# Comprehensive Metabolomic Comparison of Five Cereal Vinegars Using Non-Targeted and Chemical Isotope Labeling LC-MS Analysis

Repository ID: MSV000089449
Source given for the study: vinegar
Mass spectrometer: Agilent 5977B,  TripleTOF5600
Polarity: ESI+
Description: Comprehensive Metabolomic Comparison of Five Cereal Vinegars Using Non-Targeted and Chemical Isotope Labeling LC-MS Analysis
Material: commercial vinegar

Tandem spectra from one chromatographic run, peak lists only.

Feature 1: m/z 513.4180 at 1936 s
Product m/z = 89.055; 89.065; 90.061; 131.067; 133.085; 134.099; 222.132; 327.199; 327.207; 328.193; 328.215; 495.389
norm. int. = 20; 37; 20; 8; 100; 8; 49; 89; 52; 26; 38; 47

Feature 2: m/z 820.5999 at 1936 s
Product m/z = 87.042; 117.093; 133.082; 177.115; 301.275; 803.542
norm. int. = 10; 15; 20; 48; 18; 100

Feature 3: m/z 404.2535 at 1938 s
Product m/z = 69.001; 111.007; 112.012; 129.018; 130.024; 139.001; 140.004; 157.015; 158.016; 185.081; 186.085; 213.083; 217.036; 218.040; 259.168; 260.156; 261.051; 386.074
norm. int. = 17; 24; 18; 100; 29; 43; 41; 41; 27; 81; 43; 5; 5; 7; 8; 31; 6; 7

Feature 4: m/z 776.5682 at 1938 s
Product m/z = 89.061; 133.087; 177.113; 759.529; 759.574; 776.562
norm. int. = 3; 2; 1; 18; 23; 100

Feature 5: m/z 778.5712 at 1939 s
Product m/z = 134.094; 135.081; 761.525; 761.563; 778.570
norm. int. = 2; 2; 5; 10; 100

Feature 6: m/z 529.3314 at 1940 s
Product m/z = 79.061; 89.060; 105.071; 133.080; 177.119; 225.116; 225.130; 251.140; 253.151; 256.261; 329.199; 373.222; 511.326; 511.362
norm. int. = 7; 28; 100; 12; 7; 12; 20; 55; 9; 34; 39; 21; 18; 42

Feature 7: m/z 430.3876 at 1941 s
Product m/z = 311.293; 430.386
norm. int. = 100; 55

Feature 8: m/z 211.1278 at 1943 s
Product m/z = 70.067; 80.048; 86.097; 98.060; 134.091; 184.091
norm. int. = 50; 8; 17; 100; 11; 37

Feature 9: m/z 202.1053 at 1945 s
Product m/z = 53.042; 57.942; 68.051; 73.932; 98.957; 142.083; 146.021; 174.100; 184.092; 184.133
norm. int. = 7; 14; 8; 8; 5; 23; 11; 6; 26; 100

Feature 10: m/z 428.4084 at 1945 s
Product m/z = 88.079; 102.090; 199.168; 212.238; 227.197; 227.212; 228.227; 246.241; 256.252; 256.268; 428.412
norm. int. = 2; 5; 22; 1; 15; 2; 13; 14; 9; 11; 100

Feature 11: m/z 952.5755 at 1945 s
Product m/z = 329.178; 373.220; 935.513; 935.600; 952.588
norm. int. = 26; 5; 4; 34; 100

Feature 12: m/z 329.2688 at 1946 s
Product m/z = 80.978; 98.985; 174.989; 222.079
norm. int. = 5; 100; 11; 4
